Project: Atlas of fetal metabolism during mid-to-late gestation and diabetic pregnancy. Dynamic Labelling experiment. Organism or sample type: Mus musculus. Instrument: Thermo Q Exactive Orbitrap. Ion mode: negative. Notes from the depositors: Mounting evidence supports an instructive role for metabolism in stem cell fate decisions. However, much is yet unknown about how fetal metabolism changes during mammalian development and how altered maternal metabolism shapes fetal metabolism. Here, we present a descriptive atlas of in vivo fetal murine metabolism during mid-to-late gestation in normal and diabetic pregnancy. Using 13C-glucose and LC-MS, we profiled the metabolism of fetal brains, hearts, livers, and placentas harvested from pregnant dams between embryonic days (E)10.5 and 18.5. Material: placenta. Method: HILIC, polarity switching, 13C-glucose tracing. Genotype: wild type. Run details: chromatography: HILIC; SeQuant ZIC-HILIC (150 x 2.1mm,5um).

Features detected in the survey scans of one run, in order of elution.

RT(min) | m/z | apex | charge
1.93 | 459.2486 | 3.8e5 | -
1.93 | 343.1902 | 3.4e5 | -
1.93 | 160.0964 | 3.3e5 | -
1.99 | 202.1073 | 2.9e6 | -
1.99 | 225.1849 | 1.1e6 | -
1.99 | 170.1173 | 1.1e6 | 1
1.99 | 407.2790 | 6.6e5 | -
1.99 | 267.1131 | 5.1e5 | -
1.99 | 345.2059 | 4.2e5 | -
1.99 | 308.1165 | 1.8e5 | -
2.03 | 172.9901 | 3.5e6 | -
2.03 | 135.0437 | 2.0e6 | -
2.03 | 199.1692 | 1.1e6 | -
2.03 | 172.0966 | 1.0e6 | -
2.03 | 130.0859 | 2.1e5 | -
2.09 | 121.0281 | 9.9e6 | 1
2.09 | 199.1440 | 3.4e6 | 1
2.09 | 186.1123 | 2.3e6 | -
2.09 | 181.1334 | 1.6e6 | -
2.09 | 178.0497 | 1.2e6 | -
2.09 | 117.0543 | 1.2e6 | -
2.09 | 115.0386 | 4.2e5 | -
2.09 | 144.0440 | 2.0e5 | -
2.09 | 152.0702 | 1.8e5 | -
2.20 | 400.8663 | 4.3e5 | 1
2.20 | 334.8950 | 4.0e5 | -
2.20 | 440.8588 | 1.8e5 | -
2.25 | 183.0650 | 6.3e6 | 1
2.25 | 188.9850 | 1.2e6 | -
2.25 | 139.0750 | 9.3e5 | 1
2.30 | 148.9995 | 5.7e5 | 1
2.30 | 210.0066 | 3.9e5 | 1
2.30 | 91.0206 | 1.7e5 | -
2.41 | 134.0458 | 3.4e5 | 1
2.58 | 83.0237 | 2.3e5 | -
2.69 | 204.0654 | 6.7e5 | 1
2.69 | 121.0393 | 3.4e5 | 1
2.80 | 125.0342 | 4.0e5 | 1
2.86 | 132.0110 | 1.9e5 | -
2.92 | 212.0011 | 2.9e6 | 1
2.97 | 189.0326 | 2.9e5 | 1
2.97 | 190.0707 | 2.6e5 | 1
3.03 | 218.1023 | 1.5e6 | 1
3.03 | 89.0229 | 8.7e5 | -
3.08 | 130.0495 | 2.1e5 | 1
3.08 | 160.0600 | 1.9e5 | 1
3.14 | 166.0166 | 2.1e6 | 1
3.14 | 92.0330 | 9.6e5 | -
3.14 | 110.9743 | 1.7e5 | -
3.25 | 196.0272 | 2.0e5 | -
3.30 | 111.0185 | 3.0e6 | 1
3.30 | 181.0492 | 1.3e6 | 1
3.36 | 92.0329 | 1.9e7 | -
3.36 | 90.0262 | 6.5e6 | -
3.36 | 82.9527 | 3.2e5 | -
3.41 | 103.0386 | 7.8e5 | -
3.41 | 134.0457 | 3.0e5 | -
3.46 | 89.0204 | 1.6e6 | -
3.46 | 89.0266 | 6.5e5 | -
3.46 | 89.0276 | 2.7e5 | -
3.46 | 89.0284 | 2.2e5 | -
3.46 | 94.0373 | 2.1e5 | -
3.52 | 92.0330 | 3.4e7 | -
3.52 | 90.0262 | 1.1e7 | 1
3.52 | 87.0074 | 9.1e5 | 1
3.52 | 89.0320 | 2.4e5 | -
3.52 | 71.0124 | 1.9e5 | -
3.58 | 89.0229 | 2.3e8 | 1
3.58 | 187.0405 | 8.7e6 | 1
3.58 | 186.0442 | 2.1e6 | 1
3.58 | 190.0506 | 1.9e6 | 1
3.58 | 189.0542 | 4.4e5 | -
3.63 | 221.0111 | 2.5e5 | -
3.75 | 94.9792 | 1.3e6 | -
3.80 | 164.0702 | 1.5e7 | 1
3.80 | 152.0008 | 3.4e6 | 1
3.80 | 147.0437 | 1.2e6 | -
3.80 | 249.0482 | 3.7e5 | -
3.80 | 119.0335 | 2.4e5 | -
3.80 | 351.1312 | 2.0e5 | -
3.85 | 146.9645 | 7.6e5 | -
3.85 | 112.0502 | 2.7e5 | 1
3.96 | 217.0818 | 3.4e5 | 1
3.96 | 156.1015 | 1.9e5 | 1
4.02 | 111.0186 | 9.4e5 | 1
4.07 | 243.0612 | 2.6e5 | 1
4.07 | 126.9036 | 2.1e5 | -
4.18 | 135.0297 | 2.1e6 | 1
4.18 | 157.0117 | 3.7e5 | 1
4.18 | 279.0380 | 1.8e5 | 1
4.24 | 128.0339 | 3.6e6 | 1
4.24 | 160.0601 | 2.9e5 | -
4.24 | 190.0496 | 2.2e5 | 1
4.29 | 146.0444 | 1.7e6 | 1
4.29 | 129.0179 | 5.7e5 | -
4.29 | 116.0339 | 2.5e5 | -
4.34 | 130.0858 | 2.4e7 | 1
4.34 | 124.9900 | 2.0e6 | -
4.34 | 131.0892 | 1.6e6 | 1
4.34 | 189.0391 | 8.6e5 | 1
4.40 | 193.0705 | 1.2e6 | 1
4.40 | 142.0859 | 3.7e5 | 1
4.40 | 337.0431 | 3.0e5 | 1
4.45 | 101.0230 | 1.9e5 | -
4.50 | 75.0073 | 2.5e5 | -
4.56 | 148.0423 | 4.5e6 | 1
4.56 | 129.0179 | 4.0e6 | 1
4.56 | 191.0184 | 2.0e6 | 1
4.56 | 85.0281 | 2.5e5 | -
4.56 | 319.0756 | 2.2e5 | -
4.61 | 289.0546 | 2.5e5 | 1
4.61 | 113.0342 | 2.1e5 | -
4.66 | 267.0727 | 7.6e6 | 1
4.66 | 184.0966 | 9.7e5 | 1
4.66 | 264.1080 | 2.2e5 | 1
4.66 | 160.0964 | 2.0e5 | 1
4.71 | 202.1072 | 3.2e5 | 1
4.71 | 144.9740 | 3.1e5 | -
4.71 | 406.1328 | 1.9e5 | 1
4.76 | 203.0813 | 1.0e7 | 1
4.76 | 178.0708 | 2.5e6 | 1
4.76 | 225.0634 | 7.4e5 | 1
4.76 | 320.1604 | 4.0e5 | 1
4.76 | 102.0546 | 3.7e5 | 1
4.76 | 116.0493 | 3.4e5 | -
4.76 | 88.0390 | 2.5e5 | -
4.76 | 171.0760 | 1.7e5 | -
4.81 | 116.0702 | 1.6e7 | 1
4.81 | 169.0969 | 2.9e6 | 1
4.81 | 171.0649 | 8.5e5 | 1
4.81 | 127.0750 | 4.9e5 | 1
4.81 | 196.0273 | 4.9e5 | 1
4.81 | 173.0554 | 3.0e5 | 1
4.86 | 152.9944 | 5.3e5 | -
4.86 | 175.0710 | 2.0e5 | 1
4.90 | 151.0247 | 5.7e6 | 1
4.90 | 94.9792 | 1.5e6 | -
5.01 | 179.0548 | 5.2e5 | 1
5.01 | 105.0179 | 4.3e5 | -
5.06 | 146.0809 | 2.6e5 | 1
5.06 | 149.0441 | 1.8e5 | -
5.12 | 136.0390 | 3.6e5 | 1
5.12 | 154.0495 | 2.3e5 | 1
5.12 | 172.9566 | 2.2e5 | -
5.12 | 154.9460 | 1.9e5 | -
5.17 | 300.0385 | 6.6e5 | 1
5.17 | 168.0765 | 1.9e5 | 1
5.22 | 163.0599 | 1.4e6 | 1
5.22 | 228.9308 | 2.9e5 | -
5.22 | 256.0585 | 2.2e5 | -
5.22 | 226.9953 | 2.1e5 | -
5.27 | 117.0736 | 5.5e5 | -
5.27 | 181.0276 | 3.4e5 | 1
5.27 | 242.0773 | 2.5e5 | 1
5.27 | 122.9661 | 2.4e5 | -
5.33 | 243.0613 | 1.3e6 | 1
5.33 | 391.5700 | 2.0e5 | 2
5.33 | 188.9381 | 2.0e5 | -
5.33 | 162.9590 | 1.9e5 | -
5.33 | 784.1477 | 1.9e5 | 1
5.33 | 153.0292 | 1.8e5 | -
5.39 | 204.9121 | 1.7e5 | -
5.45 | 80.9154 | 8.1e5 | -
5.45 | 78.9175 | 7.0e5 | -
5.45 | 272.9431 | 2.1e5 | -
5.45 | 270.9452 | 2.1e5 | -
5.56 | 180.0653 | 9.6e6 | 1
5.56 | 202.0474 | 7.6e5 | 1
5.56 | 139.9831 | 3.5e5 | -
5.56 | 163.0387 | 1.9e5 | -
5.62 | 111.0186 | 5.9e5 | 1
5.62 | 287.0512 | 5.8e5 | 1
5.62 | 238.0242 | 3.2e5 | -
5.62 | 256.0584 | 2.5e5 | 1
5.62 | 174.0395 | 2.2e5 | -
5.67 | 335.0486 | 5.6e5 | -
5.67 | 224.9785 | 4.3e5 | -
5.67 | 189.0017 | 2.3e5 | -
5.72 | 167.0196 | 2.5e7 | 1
5.72 | 135.0284 | 1.7e7 | 1
5.72 | 279.0520 | 1.4e6 | -
5.72 | 211.0001 | 1.1e6 | 1
5.72 | 75.0073 | 3.0e5 | -
5.72 | 168.0171 | 3.0e5 | -
5.72 | 196.0637 | 2.9e5 | 1
5.72 | 149.0441 | 2.7e5 | -
5.72 | 192.9872 | 2.5e5 | -
5.72 | 124.0137 | 2.0e5 | -
5.72 | 117.0179 | 1.7e5 | -
5.77 | 114.0546 | 5.1e6 | 1
5.77 | 173.0078 | 1.4e6 | 1
5.77 | 226.9953 | 1.3e6 | 1
5.77 | 92.9266 | 1.1e6 | -
5.77 | 282.0835 | 9.5e5 | 1
5.77 | 94.9237 | 7.9e5 | -
5.77 | 246.0562 | 5.7e5 | 1
5.77 | 179.0548 | 5.1e5 | -
5.77 | 295.0831 | 4.6e5 | -
5.77 | 208.9847 | 3.2e5 | 1
5.77 | 99.0073 | 2.8e5 | -
5.77 | 108.9005 | 2.7e5 | -
5.77 | 239.0025 | 2.4e5 | -
5.77 | 96.9683 | 2.2e5 | -
5.77 | 268.8000 | 1.9e5 | -
5.77 | 111.0074 | 1.8e5 | -
5.83 | 245.0423 | 1.6e6 | 1
5.83 | 145.0128 | 7.1e5 | 1
5.89 | 151.0598 | 3.6e5 | -
5.94 | 101.0230 | 7.1e5 | -
5.94 | 204.9121 | 3.3e5 | -
5.94 | 220.8861 | 2.4e5 | -
5.99 | 173.0918 | 1.6e6 | 1
6.04 | 141.0655 | 4.0e5 | -
6.04 | 87.0073 | 2.6e5 | -
6.10 | 169.0969 | 9.5e5 | 1
6.14 | 262.1287 | 3.8e6 | 1
6.14 | 146.0808 | 1.2e6 | -
6.14 | 141.0155 | 1.1e6 | 1
6.14 | 160.0964 | 1.0e6 | 1
6.14 | 225.0369 | 9.2e5 | 1
6.14 | 290.0873 | 6.9e5 | 1
6.14 | 177.0391 | 6.7e5 | -
6.14 | 241.0109 | 6.4e5 | 1
6.14 | 544.3067 | 5.8e5 | 1
6.14 | 181.0469 | 4.0e5 | 1
6.14 | 71.0124 | 3.5e5 | -
6.14 | 185.0054 | 3.4e5 | -
6.14 | 97.0257 | 3.1e5 | -
6.14 | 102.0546 | 2.8e5 | -
6.14 | 195.0403 | 2.7e5 | -
6.14 | 423.2333 | 2.5e5 | 1
6.14 | 130.0495 | 2.4e5 | -
6.14 | 195.0571 | 1.9e5 | -
6.14 | 223.0577 | 1.9e5 | -
6.14 | 204.0866 | 1.8e5 | -
6.19 | 195.0497 | 3.5e7 | 1
6.19 | 101.0230 | 1.5e7 | 1
6.19 | 308.0977 | 1.0e7 | 1
6.19 | 158.1173 | 7.3e6 | 1
6.19 | 222.0972 | 5.9e6 | 1
6.19 | 99.0437 | 1.8e6 | 1
6.19 | 73.0281 | 1.3e6 | 1
6.19 | 220.1179 | 7.8e5 | 1
6.19 | 156.9894 | 7.2e5 | -
6.19 | 200.9794 | 6.9e5 | 1
6.19 | 572.0778 | 6.3e5 | 1
6.19 | 83.0124 | 6.2e5 | -
6.19 | 142.9971 | 6.1e5 | -
6.19 | 160.9479 | 5.4e5 | -
6.19 | 542.3274 | 5.2e5 | 1
6.19 | 128.0701 | 5.2e5 | -
6.19 | 87.0073 | 4.8e5 | -
6.19 | 260.1495 | 3.5e5 | -
6.19 | 144.1015 | 3.5e5 | -
6.19 | 170.0444 | 3.5e5 | -
6.19 | 469.2020 | 3.1e5 | -
6.19 | 134.0458 | 3.1e5 | -
6.19 | 180.0055 | 3.0e5 | 1
6.19 | 298.1132 | 3.0e5 | -
6.19 | 437.0240 | 2.4e5 | -
6.19 | 203.1025 | 2.3e5 | -
6.19 | 183.0261 | 2.3e5 | -
6.19 | 199.0000 | 2.2e5 | -
6.19 | 206.1021 | 2.0e5 | -
6.19 | 346.0533 | 1.9e5 | -
6.19 | 421.2541 | 1.8e5 | -
6.24 | 118.0495 | 1.9e7 | 1
6.24 | 259.0903 | 2.4e6 | -
6.24 | 74.0233 | 6.6e5 | -
6.24 | 281.0206 | 5.3e5 | -
6.24 | 265.0467 | 4.7e5 | -
6.24 | 79.9553 | 4.4e5 | -
6.24 | 292.0665 | 4.2e5 | -
6.24 | 72.0077 | 4.1e5 | -
6.24 | 279.1551 | 3.3e5 | -
6.24 | 211.0001 | 2.4e5 | -
6.24 | 242.0636 | 2.3e5 | -
6.30 | 285.1116 | 4.7e6 | 1
6.30 | 124.0021 | 1.6e6 | -
6.30 | 248.0200 | 1.0e6 | -
6.30 | 263.9941 | 1.0e6 | -
6.30 | 433.1116 | 7.1e5 | -
6.30 | 165.0389 | 6.0e5 | -
6.30 | 288.1191 | 5.3e5 | -
6.30 | 331.0707 | 2.7e5 | -
6.30 | 283.1324 | 2.5e5 | -
6.30 | 246.0406 | 2.3e5 | -
6.34 | 124.0058 | 4.3e8 | 1
6.34 | 249.0210 | 9.7e6 | 1
6.34 | 125.0092 | 9.0e6 | -
6.34 | 271.0031 | 7.8e6 | 1
6.34 | 410.1258 | 5.2e6 | -
6.34 | 408.1464 | 3.7e6 | -
6.34 | 79.9555 | 3.2e6 | -
6.34 | 499.0496 | 2.9e6 | -
6.34 | 125.0053 | 2.9e6 | -
6.34 | 106.9794 | 8.8e5 | -
6.34 | 223.9624 | 6.2e5 | -
6.34 | 335.0940 | 6.2e5 | -
6.34 | 448.0817 | 2.3e5 | -
6.34 | 432.1078 | 2.1e5 | -
6.39 | 286.9770 | 1.3e7 | 1
6.39 | 124.0105 | 3.4e6 | 1
6.39 | 124.0096 | 2.8e6 | 1
6.39 | 179.9724 | 1.8e6 | -
6.39 | 124.0119 | 1.3e6 | -
6.39 | 163.9984 | 1.3e6 | -
6.39 | 125.0029 | 1.3e6 | -
6.39 | 537.0052 | 1.2e6 | -
6.39 | 433.9730 | 4.2e5 | -
6.39 | 202.9885 | 3.9e5 | -
6.39 | 449.9469 | 3.8e5 | -
6.39 | 574.9612 | 3.8e5 | -
6.39 | 326.9692 | 3.6e5 | -
6.39 | 316.0331 | 3.2e5 | -
6.39 | 342.9430 | 2.3e5 | -
6.39 | 300.0384 | 2.1e5 | -
6.44 | 261.9187 | 2.4e5 | -
6.44 | 123.9897 | 2.1e5 | -
6.44 | 320.0061 | 1.9e5 | -
6.49 | 294.0278 | 4.6e5 | -
6.49 | 157.0352 | 3.0e5 | -
6.49 | 226.9952 | 2.0e5 | -
6.49 | 97.0029 | 1.9e5 | -
6.54 | 154.0607 | 9.7e6 | 1
6.54 | 181.0704 | 8.4e5 | -
6.54 | 192.0168 | 7.7e5 | 1
6.54 | 176.0426 | 2.8e5 | -
6.60 | 175.0234 | 3.6e7 | 1
6.60 | 115.0022 | 3.8e6 | 1
6.60 | 174.0156 | 1.2e6 | 1
6.60 | 204.9120 | 3.3e5 | -
6.60 | 664.1153 | 2.3e5 | -
6.65 | 138.9400 | 8.7e5 | -
6.65 | 156.9506 | 2.0e5 | -
6.71 | 346.0546 | 4.4e7 | 1
6.71 | 195.0498 | 6.0e6 | 1
6.71 | 384.0104 | 5.1e6 | 1
6.71 | 368.0363 | 1.1e6 | 1
6.71 | 421.9662 | 8.9e5 | 1
6.71 | 134.0455 | 8.1e5 | 1
6.71 | 405.9922 | 4.5e5 | -
6.71 | 693.1167 | 2.7e5 | -
6.71 | 459.9219 | 2.7e5 | -
6.71 | 233.0058 | 2.6e5 | -
6.71 | 182.9300 | 2.3e5 | -
6.71 | 78.9571 | 2.0e5 | -
6.76 | 131.0448 | 3.3e6 | 1
6.76 | 169.0007 | 8.9e5 | -
6.76 | 113.0342 | 8.3e5 | -
6.76 | 88.0388 | 8.2e5 | -
6.76 | 114.0182 | 4.3e5 | -
6.76 | 224.9673 | 2.2e5 | -
6.76 | 346.0729 | 1.8e5 | -
6.76 | 306.9132 | 1.8e5 | -
6.81 | 145.0604 | 2.6e7 | 1
6.81 | 183.0164 | 6.6e6 | 1
6.81 | 127.0499 | 3.2e6 | 1
6.81 | 130.0495 | 2.4e6 | 1
6.81 | 167.0424 | 1.3e6 | 1
6.81 | 238.9831 | 8.6e5 | 1
6.81 | 320.9288 | 6.2e5 | 1
6.81 | 304.9550 | 3.4e5 | -
6.81 | 223.0090 | 3.4e5 | -
6.81 | 125.0342 | 2.9e5 | -
6.81 | 239.0761 | 2.9e5 | -
6.81 | 218.0659 | 2.6e5 | -
6.81 | 329.0858 | 2.5e5 | -
6.81 | 109.0393 | 2.4e5 | -
6.81 | 376.8949 | 1.8e5 | -
6.87 | 324.0925 | 1.4e7 | 1
6.87 | 662.0996 | 3.0e6 | 1
6.87 | 540.0518 | 2.9e6 | 1
6.87 | 362.0483 | 1.7e6 | 1
6.87 | 116.0339 | 1.5e6 | -
6.87 | 286.0593 | 9.7e5 | -
6.87 | 578.0075 | 9.2e5 | 1
6.87 | 236.0765 | 7.4e5 | -
6.87 | 242.0061 | 5.1e5 | -
6.87 | 91.0490 | 3.1e5 | -
6.87 | 186.0394 | 2.8e5 | -
6.87 | 292.0795 | 2.6e5 | -
6.87 | 166.0165 | 2.4e5 | -
6.87 | 279.9623 | 2.0e5 | -
6.87 | 700.0553 | 1.8e5 | -
6.87 | 756.0218 | 1.7e5 | -
6.92 | 220.8861 | 2.1e6 | 1
6.92 | 108.0110 | 1.8e6 | -
6.92 | 276.8527 | 5.1e5 | -
6.92 | 374.7719 | 3.2e5 | -
6.92 | 121.0393 | 2.3e5 | -
6.92 | 156.9121 | 1.8e5 | -
6.97 | 236.8602 | 5.0e6 | 1
6.97 | 306.0754 | 2.0e6 | 1
6.97 | 95.9843 | 1.5e6 | 1
6.97 | 198.9040 | 1.5e6 | 1
6.97 | 154.9140 | 1.4e6 | -
6.97 | 292.8268 | 7.3e5 | -
6.97 | 344.0308 | 3.7e5 | -
6.97 | 161.0440 | 3.1e5 | -
